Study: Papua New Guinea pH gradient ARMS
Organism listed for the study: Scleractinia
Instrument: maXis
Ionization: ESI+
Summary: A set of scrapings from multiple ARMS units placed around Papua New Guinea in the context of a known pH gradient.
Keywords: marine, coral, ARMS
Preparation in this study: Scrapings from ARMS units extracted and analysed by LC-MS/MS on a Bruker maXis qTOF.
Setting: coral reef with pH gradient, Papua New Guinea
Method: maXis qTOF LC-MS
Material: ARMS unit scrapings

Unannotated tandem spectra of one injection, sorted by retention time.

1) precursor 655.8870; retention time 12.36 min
mz,intensity
158.991,12
226.988,100
263.198,9
266.013,13
271.064,15
272.031,12
294.990,11
336.989,8
337.969,7
362.988,24
403.363,11
404.986,12
405.997,9
430.987,32
449.018,11
470.009,22
472.976,8
498.983,20
500.147,7
503.165,9
525.964,7
540.982,9
566.988,9
587.398,9
608.987,10
615.937,12
638.949,8
652.601,9

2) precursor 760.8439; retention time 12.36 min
mz,intensity
158.993,32
200.987,14
208.957,15
216.956,27
226.990,100
227.993,14
266.005,13
283.056,16
313.073,14
339.108,16
352.959,19
353.785,16
362.986,54
364.999,13
389.183,19
393.368,14
420.951,15
421.959,13
422.942,14
430.985,25
464.377,19
483.301,14
488.982,15
522.719,16
540.982,20
566.976,15
570.963,15
661.975,16

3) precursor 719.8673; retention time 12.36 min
mz,intensity
135.060,8
158.988,22
200.984,11
226.988,100
227.995,9
242.966,8
243.977,15
244.968,7
294.989,18
362.993,31
368.184,8
378.963,8
401.993,13
430.989,15
447.063,9
447.968,8
447.998,16
465.304,10
470.009,10
472.963,8
492.948,10
498.990,12
520.973,9
522.669,9
536.958,8
540.985,10
595.967,10
669.339,9

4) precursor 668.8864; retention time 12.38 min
mz,intensity
158.993,17
200.990,8
226.990,100
227.996,8
233.112,8
258.947,8
294.988,21
313.344,8
362.988,46
363.994,14
364.972,7
365.219,7
395.986,7
396.987,7
430.990,55
431.987,7
432.989,17
433.996,8
453.351,8
465.325,7
469.141,6
471.019,8
498.983,45
499.978,9
500.049,10
566.985,16
634.979,8
637.964,7

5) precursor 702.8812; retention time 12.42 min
mz,intensity
158.990,9
226.990,100
227.993,6
294.988,22
362.989,33
430.985,19

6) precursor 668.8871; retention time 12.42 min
mz,intensity
90.992,7
158.989,12
159.997,7
226.990,100
227.996,6
228.991,9
255.970,6
266.012,7
275.219,6
277.225,6
288.257,6
294.990,7
328.948,6
336.996,8
362.988,49
363.987,7
365.981,8
393.365,7
419.128,7
430.985,63
433.008,6
434.963,7
462.132,6
498.984,29
566.985,20
567.071,7
634.986,11
635.970,7

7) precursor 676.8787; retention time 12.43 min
mz,intensity
130.012,29
158.991,24
200.990,23
226.993,100
242.965,54
256.009,25
266.003,21
267.000,23
270.036,20
271.023,27
310.969,27
336.979,97
362.985,26
363.998,20
393.365,21
403.020,20
404.984,58
430.996,29
433.002,19
447.975,52
472.984,43
473.030,22
473.987,23
475.009,41
516.092,20
540.964,22
566.972,19
608.963,27

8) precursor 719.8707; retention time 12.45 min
mz,intensity
158.994,19
199.017,15
226.991,100
227.993,20
242.973,16
243.982,27
244.968,12
257.013,12
266.007,11
271.029,12
294.982,16
297.045,12
310.969,15
311.984,11
329.295,13
333.226,15
336.986,14
362.986,31
379.979,13
381.347,12
401.998,13
420.944,12
430.989,17
438.882,19
446.979,15
470.006,23
494.130,11
578.006,13

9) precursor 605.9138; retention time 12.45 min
mz,intensity
98.939,12
106.968,14
128.971,16
130.010,14
158.989,54
174.985,12
198.008,17
198.989,15
200.986,100
222.010,21
226.987,58
230.023,18
235.177,13
266.006,76
267.019,18
278.335,17
287.977,19
291.198,17
301.280,17
325.155,12
325.384,12
335.238,14
336.979,13
337.991,15
347.320,13
366.964,13
509.229,13
603.978,19

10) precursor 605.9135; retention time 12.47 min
mz,intensity
90.998,16
107.985,16
130.007,19
158.985,17
159.999,14
174.988,18
187.123,20
193.114,15
198.009,33
200.987,69
216.959,16
226.989,100
228.000,20
237.153,19
243.979,14
266.008,51
268.980,15
288.180,15
311.993,17
336.987,21
362.997,30
437.000,24
437.271,14
448.016,14
487.402,14
498.991,14
541.525,16
603.514,13

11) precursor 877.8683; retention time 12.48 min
mz,intensity
174.967,17
226.989,100
227.016,17
227.995,15
294.986,18
336.981,15
339.021,19
362.994,46
401.999,26
402.992,16
404.990,27
430.989,74
431.031,18
431.985,16
446.963,18
447.978,16
470.013,63
472.986,45
498.985,28
537.909,15
540.982,19
604.977,15
605.819,17
606.014,17
624.967,17
697.983,20
718.972,15
760.966,18

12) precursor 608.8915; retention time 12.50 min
mz,intensity
135.024,18
158.988,16
200.986,32
226.992,75
242.973,14
266.008,49
267.006,15
269.802,14
271.015,23
272.045,18
311.987,13
313.194,17
336.981,100
362.993,15
378.961,15
402.009,21
403.010,14
404.983,18
407.002,19
430.986,14
471.249,15
472.980,24
475.207,16
476.979,13
515.973,15
566.977,16
584.009,13
606.992,14

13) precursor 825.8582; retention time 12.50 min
mz,intensity
158.989,23
226.989,100
227.998,17
228.992,15
249.202,15
294.986,15
362.991,22
363.993,17
393.366,16
418.999,15
430.990,27
447.987,15
488.957,21
490.532,21
492.239,14
498.984,14
515.985,16
539.005,20
551.974,14
556.961,23
570.961,14
572.613,14
608.976,17
624.941,20
673.999,15
692.962,24
702.974,14
770.974,24

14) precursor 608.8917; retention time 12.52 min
mz,intensity
158.990,66
200.985,100
201.988,12
226.991,37
229.017,13
242.975,23
243.977,16
244.963,16
249.218,12
252.275,13
266.008,47
293.227,16
311.046,14
311.980,12
316.005,12
336.985,76
337.982,16
352.949,13
402.013,23
404.987,42
405.122,12
430.994,22
447.971,12
459.055,13
498.977,13
518.938,16
583.976,16
606.467,15

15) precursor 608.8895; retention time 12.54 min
mz,intensity
158.992,10
200.984,50
225.835,11
226.987,33
228.007,12
236.215,11
242.973,10
266.010,32
269.012,10
334.013,10
336.987,100
338.172,11
352.381,9
362.989,27
378.958,12
402.008,12
404.987,22
409.115,10
430.979,9
434.958,11
473.000,14
473.998,13
499.000,13
516.122,12
573.939,10
577.478,14
606.008,10
606.660,11

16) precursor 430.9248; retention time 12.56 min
mz,intensity
45.029,4
71.933,5
90.992,18
158.992,100
226.992,32

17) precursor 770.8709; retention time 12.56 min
mz,intensity
158.990,8
226.992,100
227.027,4
227.993,5
294.991,13
362.991,47
363.993,8
430.991,40
431.994,5
432.996,5
498.992,6
566.994,8

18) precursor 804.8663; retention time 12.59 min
mz,intensity
158.992,18
226.992,92
227.998,35
228.997,17
294.978,29
297.958,15
362.988,74
364.003,32
420.972,16
430.991,100
431.996,46
433.008,16
491.448,15
498.992,52
499.071,18
567.006,40
569.002,14
577.227,17
618.109,15
628.929,17
634.991,29
635.988,16
637.006,17
702.681,14
702.981,41
734.150,14
770.977,22
771.075,15

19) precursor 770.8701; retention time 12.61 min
mz,intensity
158.990,15
226.992,100
227.998,5
294.992,14
362.992,60
430.991,38
431.991,6
566.992,8

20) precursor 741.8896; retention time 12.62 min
mz,intensity
158.990,17
199.013,15
200.989,33
226.992,100
232.948,18
242.968,26
244.968,17
249.195,17
266.011,44
295.006,15
299.031,15
336.987,38
362.987,23
381.357,29
385.255,21
394.977,17
402.010,34
404.980,28
420.961,16
430.994,24
437.262,20
447.986,17
448.990,18
474.330,16
514.977,32
566.975,16
702.983,17
739.673,16

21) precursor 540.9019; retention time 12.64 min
mz,intensity
130.008,10
131.019,12
158.991,30
160.967,5
198.016,14
200.987,100
202.001,14
226.994,26
242.959,11
243.003,6
266.011,31
267.006,10
271.018,9
303.086,9
336.994,11
339.230,8
363.253,6
427.134,11
430.976,7
438.221,9
471.375,7
476.459,7
537.362,14

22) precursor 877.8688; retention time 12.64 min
mz,intensity
121.027,17
158.993,20
205.168,17
226.990,100
266.011,34
269.001,15
269.022,16
310.968,24
336.796,15
336.985,27
362.987,30
379.977,15
380.978,15
381.367,15
404.986,37
431.063,16
468.260,16
470.008,32
472.982,45
498.994,29
503.060,15
503.395,15
566.978,16
676.633,15
709.936,22
774.996,15
796.931,18
809.674,15

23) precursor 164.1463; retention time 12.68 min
mz,intensity
63.931,15
92.064,14
107.092,17
115.072,7
116.077,11
117.081,12
119.077,9
120.103,14
121.106,14
122.120,15
132.102,12
133.110,30
134.119,63
135.130,100
135.151,21
135.929,11
136.135,25
144.103,16
146.033,11
148.139,15
149.146,51
150.151,15

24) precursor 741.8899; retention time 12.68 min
mz,intensity
90.017,16
130.008,15
158.993,29
200.990,34
226.994,100
227.996,18
242.964,21
264.133,14
266.007,28
328.243,15
334.014,16
336.990,68
362.994,30
379.001,14
386.344,13
401.314,14
402.013,41
403.031,17
404.989,22
430.984,24
469.990,17
473.002,42
498.993,15
502.990,14
520.459,20
525.001,15
606.039,18
622.957,15

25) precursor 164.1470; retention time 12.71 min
mz,intensity
92.060,8
93.075,9
93.091,8
94.086,9
106.091,7
107.091,15
115.074,8
119.090,9
120.101,25
122.120,6
134.121,55
135.129,100
136.010,6
136.134,8
146.119,8
147.154,10
148.142,15
149.148,16
150.156,8

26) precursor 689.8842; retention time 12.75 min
mz,intensity
90.994,16
130.013,20
131.011,19
158.992,45
226.993,100
227.999,14
284.958,15
294.995,24
321.232,17
334.013,16
352.962,15
362.993,35
404.990,18
420.965,24
430.990,20
436.397,18
470.001,17
472.987,23
538.035,15
541.105,16
560.952,14
567.003,19
605.993,34
608.998,22
634.989,32
636.009,15
687.618,17
687.779,21

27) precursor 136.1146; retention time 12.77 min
mz,intensity
89.036,9
91.057,8
92.079,7
93.087,7
94.081,9
99.912,9
103.073,7
104.067,7
106.084,31
107.089,8
108.101,9
109.039,5
115.077,9
120.102,49
120.125,5
121.045,4
121.061,6
121.110,100
122.116,17
133.119,7
134.124,17
136.115,7

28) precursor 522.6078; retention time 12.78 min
mz,intensity
135.079,57
158.995,100
200.983,64
205.124,46
224.146,61
226.992,58
250.960,56
252.912,37
267.181,49
271.032,50
295.202,51
298.979,64
299.193,54
338.654,38
371.370,36
388.136,37
408.296,58
454.358,68
464.353,60
475.190,41
479.347,32
483.268,58
511.448,47
517.678,32
519.042,42
520.435,49
520.649,50
520.690,37

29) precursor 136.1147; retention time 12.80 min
mz,intensity
64.025,7
65.999,8
94.082,6
95.095,7
104.073,8
106.086,48
108.105,6
118.090,6
120.104,60
121.111,100
122.114,13
134.119,18

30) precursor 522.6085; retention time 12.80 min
mz,intensity
153.855,18
158.996,100
193.157,36
200.992,37
208.985,41
226.998,43
263.224,50
293.192,36
297.289,36
321.926,53
336.994,40
351.252,36
365.221,36
372.027,31
385.252,38
387.247,47
412.826,17
446.506,17
455.442,36
477.349,23
479.395,21
518.526,26
520.341,23
520.373,33
520.441,30
520.472,32

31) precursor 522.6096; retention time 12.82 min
mz,intensity
98.938,32
159.005,63
161.002,43
200.989,53
206.084,29
211.137,38
226.997,100
274.856,19
301.201,25
317.049,50
333.339,38
364.278,49
420.366,49
430.011,56
431.275,15
433.005,20
449.173,27
461.280,42
462.439,41
476.381,39
477.328,44
498.363,26
519.824,24
520.682,44

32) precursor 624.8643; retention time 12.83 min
mz,intensity
130.011,14
158.992,39
175.851,16
177.012,12
183.139,12
201.007,12
216.967,31
226.997,100
227.991,13
242.969,12
243.989,16
261.213,13
263.183,15
266.013,12
271.032,23
283.137,11
292.351,9
294.992,14
336.990,14
342.969,11
364.993,12
366.977,12
405.006,9
431.370,11
434.965,12
502.964,10
526.781,15
563.631,16

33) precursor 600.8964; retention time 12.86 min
mz,intensity
158.997,25
226.995,100
227.041,6
228.003,5
233.179,5
266.004,6
293.236,5
294.993,9
322.258,6
326.967,6
362.741,5
362.993,45
363.257,5
364.006,6
365.003,5
394.994,4
396.992,5
397.296,5
425.980,7
430.994,31
432.011,5
433.000,6
498.995,19
499.501,5
562.431,5
565.456,7
566.998,10
569.012,4

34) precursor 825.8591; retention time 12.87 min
mz,intensity
158.994,24
165.122,12
226.997,100
229.009,12
242.845,12
266.030,19
294.998,12
336.994,21
430.997,28
433.004,11
465.298,12
467.193,15
472.989,12
483.348,12
487.015,13
488.987,19
540.408,13
556.958,12
564.164,12
567.008,23
568.005,14
608.985,12
624.958,21
636.011,18
674.028,15
692.967,22
744.883,16
815.380,13

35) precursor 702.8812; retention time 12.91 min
mz,intensity
158.994,14
226.995,100
227.997,9
294.994,16
362.995,35
430.998,17

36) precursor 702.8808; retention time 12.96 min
mz,intensity
158.991,8
226.992,100
227.996,5
294.992,8
362.992,30
430.989,11

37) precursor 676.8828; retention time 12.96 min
mz,intensity
158.993,24
198.017,32
226.990,100
242.968,35
244.980,24
266.005,35
294.990,24
325.251,24
328.241,24
336.989,94
343.159,26
352.958,26
362.989,72
402.017,42
404.986,88
405.982,29
409.088,23
447.998,23
470.021,27
472.988,74
475.035,32
482.951,24
498.990,24
499.996,25
540.981,30
567.013,23
567.105,32
658.330,26

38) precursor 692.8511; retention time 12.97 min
mz,intensity
158.989,30
164.968,15
216.959,25
217.151,14
218.957,12
226.857,16
226.992,100
227.997,12
230.977,15
235.173,16
236.218,15
271.027,13
290.980,15
294.995,16
314.946,13
336.982,30
352.964,28
354.960,13
355.194,12
362.995,22
404.980,12
430.982,14
434.976,18
445.050,15
472.988,33
489.980,14
500.001,13
592.970,17

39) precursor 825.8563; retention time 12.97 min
mz,intensity
158.993,29
226.992,100
265.998,14
294.992,13
295.016,22
310.974,17
336.985,12
339.056,13
349.188,13
362.990,33
363.988,14
401.790,17
404.988,12
430.991,36
469.999,17
472.985,15
473.991,14
489.024,13
498.987,21
557.989,14
566.990,16
634.989,13
635.038,14
692.967,19
694.150,13
760.945,14
781.818,13
812.991,14

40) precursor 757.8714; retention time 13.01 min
mz,intensity
226.981,100
228.000,14
266.005,19
294.987,13
336.970,20
341.251,12
352.953,12
353.949,13
362.969,39
375.962,16
401.990,24
407.004,21
420.948,14
430.974,43
443.370,13
485.960,14
486.964,14
488.942,14
498.962,12
540.964,20
556.955,15
565.456,13
567.958,13
605.970,13
606.965,14
634.958,13
673.959,13
755.576,12

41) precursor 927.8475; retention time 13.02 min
mz,intensity
158.984,19
226.982,100
227.985,11
278.169,14
294.968,18
334.007,15
362.973,33
393.351,16
401.972,14
420.946,13
428.415,13
430.972,46
498.989,13
540.955,12
558.520,14
559.612,11
584.965,11
608.967,12
634.965,18
644.086,14
652.966,16
658.220,13
770.967,15
804.949,17
809.991,14
859.942,17
907.006,17
924.170,14

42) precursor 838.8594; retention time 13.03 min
mz,intensity
158.983,19
226.976,99
294.973,15
362.967,76
363.969,5
430.963,100
431.966,15
432.962,9
498.960,34
566.961,21
634.942,7
702.950,11
770.939,6

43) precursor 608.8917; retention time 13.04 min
mz,intensity
158.981,10
200.974,57
201.985,17
220.993,10
226.976,71
242.956,16
249.106,14
249.184,10
265.993,15
271.011,10
291.155,12
294.966,12
296.970,12
317.020,9
336.966,100
358.076,14
362.967,29
375.341,9
378.939,22
401.955,9
401.987,11
404.963,53
406.979,10
431.966,13
446.947,9
465.274,9
472.962,11
514.952,10

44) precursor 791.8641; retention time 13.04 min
mz,intensity
135.020,13
200.018,15
216.947,13
226.978,100
227.980,12
265.989,12
281.957,12
294.969,22
362.964,43
381.007,15
383.162,13
404.958,13
430.966,34
431.970,17
447.938,14
498.945,22
502.847,14
517.045,15
608.937,24
652.972,17
655.956,12
660.900,18
676.931,21
702.959,18
723.881,12
724.931,15
745.128,14
770.922,26

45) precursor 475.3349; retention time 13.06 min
mz,intensity
135.014,48
136.125,42
140.975,44
158.978,41
174.971,28
200.969,100
201.975,45
202.079,44
206.105,42
217.027,31
226.970,74
227.102,16
242.086,59
281.744,50
303.926,48
322.915,35
347.282,32
351.217,37
375.217,39
418.331,38
420.405,40
428.339,32
457.228,23
472.941,30
473.193,19
473.367,23
473.405,35
473.756,25

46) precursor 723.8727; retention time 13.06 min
mz,intensity
90.980,15
158.974,27
159.002,19
160.983,17
163.154,15
197.995,15
200.969,15
226.973,100
227.981,13
265.990,26
289.172,16
294.966,17
336.958,35
337.962,13
362.962,31
404.963,20
430.951,21
431.020,16
448.942,16
490.920,13
498.956,36
518.882,15
566.950,16
570.916,14
608.933,32
634.931,20
678.941,14
701.450,13

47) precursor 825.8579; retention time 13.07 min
mz,intensity
90.983,14
106.961,21
158.976,25
200.969,14
226.972,100
340.219,12
362.959,24
416.903,12
430.953,12
446.941,12
449.389,16
469.982,20
472.952,17
488.918,20
488.948,15
498.936,27
566.938,14
608.959,16
624.905,27
634.931,15
676.943,18
677.920,12
689.906,14
702.926,13
703.940,15
704.960,13
745.934,15
823.696,14

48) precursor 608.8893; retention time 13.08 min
mz,intensity
106.957,5
130.000,6
158.976,15
174.956,5
200.966,100
201.002,5
201.976,4
226.969,47
243.973,4
268.994,6
293.149,5
308.905,4
336.951,8
362.953,6
378.938,4
404.931,4
414.305,4
430.943,4

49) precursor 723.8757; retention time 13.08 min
mz,intensity
158.974,16
191.040,8
226.966,100
227.972,15
242.945,9
265.974,14
294.969,13
310.940,9
362.957,31
364.963,9
380.936,9
393.342,17
401.975,9
404.934,10
430.941,18
447.930,9
452.337,9
453.905,8
469.958,9
472.945,14
479.289,8
498.981,9
521.336,14
540.925,15
608.923,17
685.476,8
702.924,12
704.902,9

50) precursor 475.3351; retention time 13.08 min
mz,intensity
107.968,27
135.008,37
158.972,32
200.966,100
201.968,44
226.967,40
243.964,33
263.150,47
270.994,62
316.152,28
349.187,50
457.337,24
468.781,26
469.893,22
471.275,27
473.187,22
473.372,42
473.702,22

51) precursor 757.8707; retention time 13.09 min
mz,intensity
200.973,10
210.967,9
216.943,12
226.968,100
227.973,13
268.948,10
294.954,10
336.953,17
348.217,13
385.307,11
404.943,17
420.913,17
426.223,10
430.941,28
472.921,11
488.910,17
498.931,20
498.986,10
540.939,10
552.877,9
556.896,10
604.545,11
608.917,15
624.894,16
676.914,11
687.421,11
702.918,11
754.606,9
